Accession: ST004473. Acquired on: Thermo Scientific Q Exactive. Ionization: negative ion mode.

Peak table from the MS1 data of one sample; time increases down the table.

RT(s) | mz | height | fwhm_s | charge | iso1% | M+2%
552 | 95.010 | 4.1e4 | 23 | - | - | -
552 | 239.060 | 4.0e4 | 8 | - | - | -
552 | 145.098 | 3.6e4 | 11 | - | - | -
554 | 332.145 | 2.9e5 | 32 | - | - | -
554 | 113.055 | 1.1e5 | 264 | - | - | -
554 | 172.098 | 4.6e4 | 20 | - | - | -
554 | 334.086 | 3.9e4 | 14 | - | - | -
555 | 144.111 | 5.5e4 | 62 | - | - | -
555 | 221.093 | 5.4e4 | 13 | - | - | -
555 | 331.141 | 4.5e4 | 10 | - | - | -
555 | 159.086 | 3.6e4 | 25 | - | - | -
555 | 180.041 | 3.5e4 | 17 | - | - | -
555 | 242.221 | 3.5e4 | 14 | - | - | -
557 | 207.945 | 4.3e4 | 20 | - | - | -
558 | 95.025 | 7.5e4 | 25 | - | - | -
558 | 88.998 | 4.6e4 | 25 | - | - | -
558 | 87.020 | 4.4e4 | 17 | - | - | -
558 | 138.056 | 4.0e4 | 14 | - | - | -
559 | 140.964 | 1.5e5 | 24 | - | - | -
559 | 286.974 | 6.5e4 | 20 | - | - | -
559 | 186.104 | 6.1e4 | 21 | - | - | -
559 | 165.019 | 5.4e4 | 24 | - | - | -
559 | 333.148 | 3.7e4 | 20 | - | - | -
559 | 72.993 | 3.7e4 | 25 | - | - | -
559 | 288.155 | 3.5e4 | 21 | - | - | -
559 | 164.035 | 3.5e4 | 17 | - | - | -
561 | 86.000 | 1.1e5 | 136 | - | - | -
561 | 176.984 | 8.5e4 | 37 | - | - | -
561 | 220.945 | 4.3e4 | 65 | - | - | -
561 | 159.015 | 4.1e4 | 48 | - | - | -
561 | 213.015 | 4.1e4 | 13 | - | - | -
561 | 286.891 | 3.5e4 | 16 | - | - | -
562 | 164.139 | 4.9e4 | 24 | - | - | -
562 | 166.014 | 3.7e4 | 24 | - | - | -
562 | 143.035 | 3.5e4 | 17 | - | - | -
564 | 180.926 | 8.7e4 | 59 | - | - | -
565 | 204.971 | 2.6e5 | 72 | - | - | -
565 | 157.098 | 1.3e5 | 11 | - | - | -
565 | 270.943 | 1.3e5 | 17 | - | - | -
565 | 132.982 | 1.2e5 | 32 | - | - | -
565 | 204.913 | 5.8e4 | 17 | - | - | -
565 | 294.904 | 5.7e4 | 17 | - | - | -
565 | 246.898 | 5.7e4 | 17 | - | - | -
565 | 240.964 | 4.9e4 | 16 | - | - | -
567 | 134.895 | 4.1e5 | 17 | - | - | -
567 | 310.935 | 4.3e4 | 18 | - | - | -
567 | 182.989 | 3.6e4 | 18 | - | - | -
567 | 334.896 | 3.6e4 | 11 | - | - | -
567 | 352.946 | 3.5e4 | 16 | - | - | -
567 | 280.957 | 3.5e4 | 11 | - | - | -
568 | 162.960 | 2.4e5 | 71 | - | - | -
568 | 228.932 | 1.8e5 | 17 | - | - | -
568 | 123.989 | 9.4e4 | 18 | - | - | -
570 | 73.029 | 3.7e5 | 28 | - | - | -
570 | 105.989 | 3.1e5 | 38 | - | - | -
570 | 219.078 | 9.9e4 | 18 | - | - | -
570 | 135.894 | 4.4e4 | 17 | - | - | -
570 | 244.906 | 4.0e4 | 27 | - | - | -
570 | 213.015 | 3.7e4 | 9 | - | - | -
571 | 158.939 | 6.6e4 | 25 | - | - | -
572 | 126.020 | 3.7e4 | 13 | - | - | -
574 | 130.070 | 4.1e5 | 14 | - | - | -
574 | 235.072 | 8.0e4 | 24 | - | - | -
574 | 174.056 | 6.0e4 | 28 | - | - | -
574 | 95.010 | 4.5e4 | 31 | - | - | -
574 | 89.051 | 4.4e4 | 21 | - | - | -
574 | 190.051 | 4.2e4 | 23 | - | - | -
574 | 116.043 | 4.0e4 | 35 | - | - | -
575 | 214.070 | 2.7e5 | 15 | - | - | -
575 | 252.083 | 2.2e5 | 17 | 1 | 12 | -
575 | 138.988 | 1.2e5 | 15 | - | - | -
575 | 190.043 | 9.4e4 | 15 | - | - | -
575 | 248.057 | 7.6e4 | 6 | - | - | -
575 | 227.079 | 5.9e4 | 14 | - | - | -
575 | 190.109 | 4.6e4 | 15 | - | - | -
575 | 336.149 | 4.3e4 | 11 | - | - | -
575 | 212.189 | 3.7e4 | 10 | - | - | -
577 | 131.138 | 4.2e5 | 10 | - | - | -
577 | 246.066 | 1.9e5 | 17 | - | - | -
577 | 323.157 | 1.2e5 | 8 | - | - | -
577 | 120.016 | 1.1e5 | 18 | - | - | -
577 | 136.863 | 1.0e5 | 10 | - | - | -
577 | 448.196 | 1.0e5 | 7 | - | - | -
577 | 359.150 | 9.6e4 | 13 | - | - | -
577 | 115.921 | 8.1e4 | 11 | - | - | -
577 | 161.036 | 5.8e4 | 13 | - | - | -
577 | 248.024 | 5.0e4 | 15 | - | - | -
577 | 436.240 | 4.9e4 | 6 | - | - | -
577 | 198.075 | 4.7e4 | 8 | - | - | -
578 | 188.046 | 3.1e5 | 15 | - | - | -
578 | 377.123 | 3.0e5 | 11 | 1 | 8 | 35
578 | 272.099 | 2.2e5 | 18 | 1 | 9 | 22
578 | 228.064 | 1.7e5 | 14 | - | - | -
578 | 204.055 | 1.3e5 | 18 | - | - | -
578 | 294.094 | 1.1e5 | 17 | - | - | -
578 | 297.244 | 1.1e5 | 17 | - | - | -
578 | 246.028 | 9.0e4 | 11 | - | - | -
578 | 265.148 | 8.2e4 | 17 | - | - | -
578 | 365.167 | 7.6e4 | 11 | - | - | -
578 | 103.004 | 7.4e4 | 8 | - | - | -
578 | 299.138 | 7.2e4 | 10 | - | - | -
578 | 343.172 | 7.1e4 | 13 | - | - | -
578 | 342.016 | 6.2e4 | 18 | - | - | -
578 | 310.042 | 5.5e4 | 11 | - | - | -
578 | 199.134 | 5.0e4 | 28 | - | - | -
579 | 288.077 | 3.9e5 | 18 | 1 | 16 | -
579 | 268.122 | 1.5e5 | 15 | - | - | -
579 | 317.102 | 1.2e5 | 14 | - | - | -
579 | 318.055 | 1.0e5 | 14 | - | - | -
579 | 389.128 | 7.9e4 | 10 | - | - | -
579 | 317.140 | 7.6e4 | 11 | - | - | -
579 | 250.112 | 7.1e4 | 8 | - | - | -
579 | 148.952 | 6.2e4 | 136 | - | - | -
579 | 156.965 | 6.2e4 | 13 | - | - | -
579 | 326.111 | 5.8e4 | 14 | - | - | -
579 | 267.233 | 5.5e4 | 21 | - | - | -
579 | 129.728 | 4.2e4 | 11 | - | - | -
581 | 99.007 | 3.6e5 | 6 | - | - | -
581 | 276.044 | 1.5e5 | 18 | - | - | -
581 | 150.002 | 8.9e4 | 270 | - | - | -
581 | 94.925 | 6.9e4 | 14 | - | - | -
581 | 258.921 | 4.2e4 | 14 | - | - | -
581 | 334.086 | 4.2e4 | 11 | - | - | -
582 | 140.963 | 1.6e5 | 14 | - | - | -
582 | 417.322 | 1.1e5 | 170 | - | - | -
582 | 159.103 | 6.6e4 | 17 | - | - | -
582 | 147.946 | 6.2e4 | 25 | - | - | -
582 | 99.047 | 5.7e4 | 30 | - | - | -
582 | 246.898 | 4.9e4 | 30 | - | - | -
582 | 160.935 | 4.9e4 | 21 | - | - | -
582 | 307.047 | 4.5e4 | 17 | - | - | -
582 | 242.176 | 3.7e4 | 8 | - | - | -
583 | 246.981 | 1.4e5 | 47 | - | - | -
583 | 135.971 | 1.3e5 | 139 | - | - | -
583 | 128.072 | 8.9e4 | 37 | - | - | -
583 | 118.969 | 7.7e4 | 21 | - | - | -
583 | 328.069 | 5.6e4 | 11 | - | - | -
583 | 280.236 | 4.7e4 | 24 | - | - | -
583 | 122.968 | 4.1e4 | 44 | - | - | -
585 | 130.136 | 3.6e5 | 7 | - | - | -
585 | 130.105 | 2.4e5 | 14 | - | - | -
585 | 151.040 | 1.2e5 | 272 | - | - | -
585 | 175.984 | 9.4e4 | 58 | - | - | -
585 | 131.071 | 9.0e4 | 27 | - | - | -
585 | 158.939 | 7.6e4 | 20 | - | - | -
585 | 114.936 | 6.4e4 | 20 | - | - | -
585 | 328.985 | 4.4e4 | 34 | - | - | -
585 | 128.045 | 4.1e4 | 88 | - | - | -
586 | 286.974 | 7.8e4 | 40 | - | - | -
586 | 136.863 | 7.6e4 | 24 | - | - | -
586 | 222.937 | 6.5e4 | 51 | - | - | -
586 | 121.944 | 5.6e4 | 39 | - | - | -
586 | 101.981 | 5.0e4 | 43 | - | - | -
586 | 88.998 | 4.5e4 | 28 | - | - | -
586 | 207.945 | 4.2e4 | 31 | - | - | -
586 | 268.924 | 3.9e4 | 8 | - | - | -
586 | 182.923 | 3.7e4 | 52 | - | - | -
588 | 181.009 | 3.6e5 | 77 | - | - | -
588 | 131.043 | 1.4e5 | 11 | - | - | -
588 | 143.991 | 1.3e5 | 61 | - | - | -
588 | 130.110 | 9.2e4 | 8 | - | - | -
588 | 176.984 | 6.5e4 | 11 | - | - | -
588 | 215.129 | 6.0e4 | 14 | - | - | -
588 | 370.080 | 3.6e4 | 15 | - | - | -
589 | 133.050 | 1.4e5 | 34 | - | - | -
589 | 299.006 | 6.2e4 | 28 | - | - | -
589 | 219.007 | 4.0e4 | 28 | - | - | -
591 | 103.040 | 2.1e5 | 46 | - | - | -
591 | 301.121 | 8.6e4 | 11 | - | - | -
593 | 147.986 | 2.0e5 | 11 | - | - | -
593 | 206.002 | 1.5e5 | 21 | - | - | -
593 | 202.029 | 7.6e4 | 33 | - | - | -
593 | 290.056 | 5.9e4 | 21 | - | - | -
593 | 208.000 | 4.7e4 | 19 | - | - | -
595 | 234.976 | 2.7e5 | 38 | - | - | -
595 | 233.021 | 2.6e5 | 23 | - | - | -
595 | 319.077 | 1.7e5 | 17 | 1 | 12 | -
595 | 188.036 | 1.5e5 | 20 | - | - | -
595 | 149.043 | 1.4e5 | 23 | - | - | -
595 | 100.040 | 1.4e5 | 23 | - | - | -
595 | 324.006 | 1.2e5 | 19 | - | - | -
595 | 235.974 | 8.1e4 | 34 | - | - | -
595 | 294.001 | 8.1e4 | 17 | - | - | -
595 | 306.033 | 7.6e4 | 19 | - | - | -
595 | 359.973 | 4.4e4 | 17 | - | - | -
596 | 105.989 | 4.0e5 | 43 | - | - | -
596 | 141.071 | 1.8e5 | 27 | - | - | -
596 | 270.040 | 8.2e4 | 18 | - | - | -
596 | 222.012 | 6.3e4 | 23 | - | - | -
596 | 336.012 | 3.8e4 | 19 | - | - | -
598 | 144.030 | 1.1e5 | 47 | - | - | -
598 | 232.026 | 8.4e4 | 33 | - | - | -
598 | 244.032 | 6.0e4 | 20 | - | - | -
599 | 148.102 | 2.1e5 | 16 | - | - | -
599 | 231.050 | 5.6e4 | 19 | - | - | -
599 | 326.002 | 4.4e4 | 21 | - | - | -
600 | 264.022 | 4.8e4 | 20 | - | - | -
600 | 130.071 | 4.5e4 | 11 | - | - | -
600 | 158.989 | 4.5e4 | 26 | - | - | -
602 | 115.004 | 1.3e5 | 11 | - | - | -
602 | 220.996 | 6.4e4 | 35 | - | - | -
602 | 89.051 | 4.1e4 | 28 | - | - | -
603 | 147.987 | 2.3e5 | 17 | - | - | -
603 | 188.939 | 1.4e5 | 47 | - | - | -
603 | 143.021 | 1.2e5 | 61 | - | - | -
603 | 94.005 | 8.5e4 | 113 | - | - | -
603 | 176.984 | 5.2e4 | 13 | - | - | -
603 | 126.020 | 5.1e4 | 34 | - | - | -
605 | 140.964 | 1.8e5 | 24 | - | - | -
605 | 236.971 | 1.0e5 | 35 | - | - | -
605 | 179.035 | 6.0e4 | 9 | - | - | -
606 | 123.989 | 1.1e5 | 40 | - | - | -
606 | 122.994 | 4.0e4 | 26 | - | - | -
606 | 240.964 | 3.6e4 | 34 | - | - | -
608 | 256.996 | 7.3e4 | 29 | - | - | -
609 | 222.915 | 4.5e4 | 29 | - | - | -
609 | 280.957 | 3.7e4 | 36 | - | - | -
609 | 283.029 | 3.5e4 | 37 | - | - | -
610 | 199.098 | 9.5e4 | 10 | - | - | -
610 | 156.121 | 5.9e4 | 7 | - | - | -
610 | 88.998 | 3.8e4 | 58 | - | - | -
612 | 174.105 | 3.9e5 | 9 | - | - | -
612 | 90.971 | 3.1e5 | 11 | - | - | -
612 | 132.982 | 2.9e5 | 21 | - | - | -
612 | 254.171 | 2.1e5 | 9 | - | - | -
612 | 297.157 | 1.7e5 | 9 | - | - | -
612 | 129.020 | 1.1e5 | 11 | - | - | -
612 | 132.030 | 1.1e5 | 11 | - | - | -
612 | 144.975 | 9.0e4 | 21 | - | - | -
612 | 380.164 | 8.9e4 | 9 | - | - | -
612 | 361.156 | 7.4e4 | 7 | - | - | -
612 | 204.913 | 5.9e4 | 48 | - | - | -
612 | 320.143 | 4.7e4 | 7 | - | - | -
612 | 327.916 | 4.6e4 | 10 | - | - | -
612 | 184.968 | 3.9e4 | 20 | - | - | -
613 | 130.135 | 3.8e5 | 17 | - | - | -
613 | 221.951 | 2.8e5 | 11 | - | - | -
613 | 134.061 | 1.3e5 | 9 | - | - | -
613 | 201.113 | 1.1e5 | 9 | - | - | -
613 | 261.944 | 1.0e5 | 9 | - | - | -
613 | 108.029 | 8.9e4 | 10 | - | - | -
613 | 94.030 | 8.9e4 | 14 | - | - | -
613 | 133.014 | 6.5e4 | 19 | - | - | -
613 | 159.015 | 6.5e4 | 24 | - | - | -
613 | 281.039 | 5.0e4 | 9 | - | - | -
613 | 152.072 | 4.7e4 | 10 | - | - | -
613 | 112.937 | 4.3e4 | 10 | - | - | -
613 | 154.966 | 3.8e4 | 6 | - | - | -
613 | 200.969 | 3.7e4 | 9 | - | - | -
615 | 171.066 | 2.1e5 | 9 | - | - | -
615 | 221.067 | 1.4e5 | 9 | - | - | -
615 | 237.092 | 1.2e5 | 7 | - | - | -
615 | 127.077 | 1.2e5 | 10 | - | - | -
615 | 108.022 | 1.1e5 | 9 | - | - | -
615 | 105.019 | 1.1e5 | 13 | - | - | -
615 | 343.072 | 9.8e4 | 6 | - | - | -
615 | 98.025 | 9.2e4 | 103 | - | - | -
615 | 182.057 | 8.4e4 | 7 | 1 | 18 | -
615 | 192.061 | 6.3e4 | 6 | - | - | -
615 | 109.030 | 5.3e4 | 11 | - | - | -
615 | 96.960 | 5.1e4 | 7 | - | - | -
615 | 218.044 | 5.0e4 | 9 | - | - | -
615 | 217.108 | 4.5e4 | 10 | - | - | -
615 | 155.071 | 4.5e4 | 46 | - | - | -
615 | 182.010 | 4.2e4 | 13 | - | - | -
615 | 315.114 | 4.0e4 | 6 | - | - | -
615 | 213.077 | 3.8e4 | 7 | - | - | -
616 | 348.140 | 3.5e5 | 9 | 1 | 9 | -
616 | 117.929 | 2.4e5 | 13 | - | - | -
616 | 99.926 | 1.6e5 | 16 | - | - | -
616 | 195.906 | 1.3e5 | 16 | - | - | -
616 | 114.934 | 9.3e4 | 16 | - | - | -
616 | 259.057 | 8.4e4 | 6 | - | - | -
616 | 224.057 | 8.3e4 | 9 | - | - | -
616 | 171.041 | 7.2e4 | 7 | - | - | -
616 | 272.883 | 5.9e4 | 17 | - | - | -
616 | 157.051 | 5.5e4 | 53 | - | - | -
616 | 139.043 | 5.4e4 | 7 | - | - | -
616 | 118.927 | 5.4e4 | 11 | - | - | -
616 | 112.040 | 5.0e4 | 37 | - | - | -
616 | 143.916 | 4.5e4 | 23 | - | - | -
616 | 192.911 | 4.3e4 | 14 | - | - | -
616 | 215.093 | 4.2e4 | 13 | - | - | -
616 | 221.093 | 3.8e4 | 9 | - | - | -
616 | 304.150 | 3.7e4 | 6 | - | - | -
616 | 159.041 | 3.7e4 | 6 | - | - | -
618 | 160.089 | 9.7e4 | 9 | - | - | -
618 | 147.987 | 9.4e4 | 13 | - | - | -
618 | 142.996 | 8.3e4 | 26 | - | - | -
618 | 287.065 | 5.1e4 | 7 | - | - | -
618 | 81.046 | 3.8e4 | 38 | - | - | -
619 | 173.082 | 2.0e5 | 9 | - | - | -
619 | 135.030 | 5.5e4 | 19 | - | - | -
619 | 283.142 | 4.8e4 | 9 | - | - | -
619 | 240.155 | 4.3e4 | 9 | - | - | -
621 | 72.993 | 1.0e5 | 57 | - | - | -
621 | 189.077 | 4.8e4 | 19 | - | - | -
621 | 206.950 | 3.8e4 | 40 | - | - | -
622 | 235.073 | 1.5e5 | 10 | - | - | -
622 | 122.072 | 6.1e4 | 7 | - | - | -
622 | 432.084 | 4.8e4 | 10 | - | - | -
623 | 95.010 | 6.2e4 | 19 | - | - | -
625 | 313.120 | 2.3e5 | 10 | 1 | 16 | -
625 | 236.953 | 8.2e4 | 31 | - | - | -
625 | 82.030 | 8.1e4 | 109 | - | - | -
625 | 107.036 | 4.4e4 | 26 | - | - | -
625 | 132.057 | 3.6e4 | 14 | - | - | -
626 | 281.108 | 3.0e5 | 13 | 1 | 14 | -
626 | 263.073 | 1.9e5 | 18 | - | - | -
626 | 608.160 | 9.3e4 | 17 | - | - | -
626 | 251.097 | 8.9e4 | 13 | - | - | -
626 | 421.079 | 7.8e4 | 18 | - | - | -
626 | 390.295 | 3.5e4 | 77 | - | - | -
628 | 124.007 | 3.7e5 | 7 | - | - | -
628 | 115.071 | 2.5e5 | 245 | - | - | -
628 | 145.014 | 2.0e5 | 13 | - | - | -
628 | 181.147 | 1.3e5 | 11 | - | - | -
628 | 278.044 | 9.6e4 | 18 | - | - | -
628 | 249.981 | 9.3e4 | 10 | - | - | -
628 | 117.035 | 8.9e4 | 16 | - | - | -
628 | 279.992 | 8.4e4 | 10 | - | - | -
628 | 180.991 | 7.3e4 | 11 | - | - | -
628 | 236.002 | 5.7e4 | 10 | - | - | -
628 | 236.024 | 4.6e4 | 16 | - | - | -
628 | 201.077 | 3.5e4 | 43 | - | - | -
629 | 208.935 | 2.3e5 | 7 | - | - | -
629 | 119.947 | 2.0e5 | 6 | - | - | -
629 | 276.055 | 1.8e5 | 11 | - | - | -
629 | 135.895 | 1.7e5 | 6 | - | - | -
629 | 441.081 | 1.7e5 | 11 | 1 | 19 | 30
629 | 218.040 | 1.5e5 | 6 | - | - | -
629 | 134.061 | 1.3e5 | 16 | - | - | -
629 | 250.982 | 9.8e4 | 10 | - | - | -
629 | 162.056 | 9.4e4 | 13 | - | - | -
629 | 210.932 | 8.6e4 | 6 | - | - | -
629 | 253.999 | 6.2e4 | 7 | - | - | -
629 | 115.921 | 6.1e4 | 14 | - | - | -
629 | 133.053 | 5.9e4 | 7 | - | - | -
629 | 121.944 | 5.4e4 | 14 | - | - | -
629 | 156.005 | 4.7e4 | 75 | - | - | -
629 | 136.077 | 4.5e4 | 13 | - | - | -
629 | 232.925 | 3.6e4 | 33 | - | - | -
630 | 181.064 | 3.6e5 | 13 | 1 | 14 | 20
630 | 107.050 | 1.8e5 | 17 | - | - | -
630 | 356.029 | 1.5e5 | 13 | - | - | -
630 | 417.060 | 6.9e4 | 11 | - | - | -
630 | 358.025 | 5.1e4 | 13 | - | - | -
630 | 366.149 | 4.1e4 | 24 | - | - | -
630 | 542.215 | 4.1e4 | 6 | - | - | -
630 | 644.137 | 3.9e4 | 11 | - | - | -
630 | 338.056 | 3.5e4 | 10 | - | - | -
632 | 399.097 | 2.4e5 | 13 | 1 | 19 | -
632 | 354.032 | 2.1e5 | 13 | - | - | -
632 | 218.023 | 7.1e4 | 21 | - | - | -
632 | 602.153 | 5.9e4 | 11 | - | - | -
632 | 468.100 | 5.8e4 | 16 | - | - | -
632 | 137.987 | 3.9e4 | 20 | - | - | -
633 | 130.040 | 2.8e5 | 18 | - | - | -
633 | 129.092 | 2.0e5 | 211 | - | - | -
633 | 235.954 | 1.5e5 | 26 | - | - | -
633 | 789.235 | 1.4e5 | 11 | 1 | 38 | -
633 | 180.043 | 6.4e4 | 7 | - | - | -
633 | 180.096 | 5.4e4 | 8 | - | - | -
635 | 278.001 | 1.1e5 | 21 | - | - | -
636 | 120.057 | 3.7e4 | 33 | - | - | -
638 | 95.980 | 2.2e5 | 52 | - | - | -
638 | 196.994 | 1.4e5 | 67 | - | - | -
638 | 427.087 | 8.3e4 | 16 | - | - | -
638 | 140.964 | 7.6e4 | 41 | - | - | -
640 | 284.052 | 2.5e5 | 34 | 1 | 13 | -
640 | 245.043 | 1.2e5 | 10 | - | - | -
640 | 344.073 | 8.4e4 | 35 | - | - | -
640 | 420.105 | 8.2e4 | 13 | - | - | -
640 | 94.951 | 6.6e4 | 37 | - | - | -
640 | 560.165 | 4.5e4 | 13 | - | - | -
642 | 180.145 | 3.0e5 | 10 | - | - | -
642 | 115.004 | 6.0e4 | 16 | - | - | -
643 | 348.006 | 5.2e4 | 37 | - | - | -
643 | 397.102 | 3.5e4 | 11 | - | - | -
645 | 308.013 | 1.4e5 | 25 | - | - | -
645 | 186.104 | 6.6e4 | 104 | - | - | -
645 | 324.044 | 5.1e4 | 21 | - | - | -
646 | 76.970 | 4.1e5 | 74 | - | - | -
646 | 154.947 | 2.9e5 | 73 | - | - | -
646 | 242.041 | 1.2e5 | 30 | - | - | -
646 | 159.066 | 9.0e4 | 18 | - | - | -
646 | 260.007 | 5.5e4 | 37 | - | - | -
646 | 582.147 | 4.0e4 | 10 | - | - | -
647 | 130.040 | 2.3e5 | 38 | - | - | -
647 | 379.092 | 8.9e4 | 18 | - | - | -
647 | 258.921 | 5.3e4 | 47 | - | - | -
647 | 155.108 | 3.8e4 | 72 | - | - | -
649 | 130.061 | 9.8e4 | 67 | - | - | -
649 | 232.050 | 5.9e4 | 7 | - | - | -
649 | 258.083 | 5.6e4 | 15 | - | - | -
649 | 297.153 | 5.1e4 | 47 | - | - | -
649 | 220.179 | 4.2e4 | 24 | - | - | -
650 | 87.045 | 2.6e5 | 187 | - | - | -
650 | 198.954 | 7.8e4 | 77 | - | - | -
650 | 351.087 | 7.8e4 | 8 | - | - | -
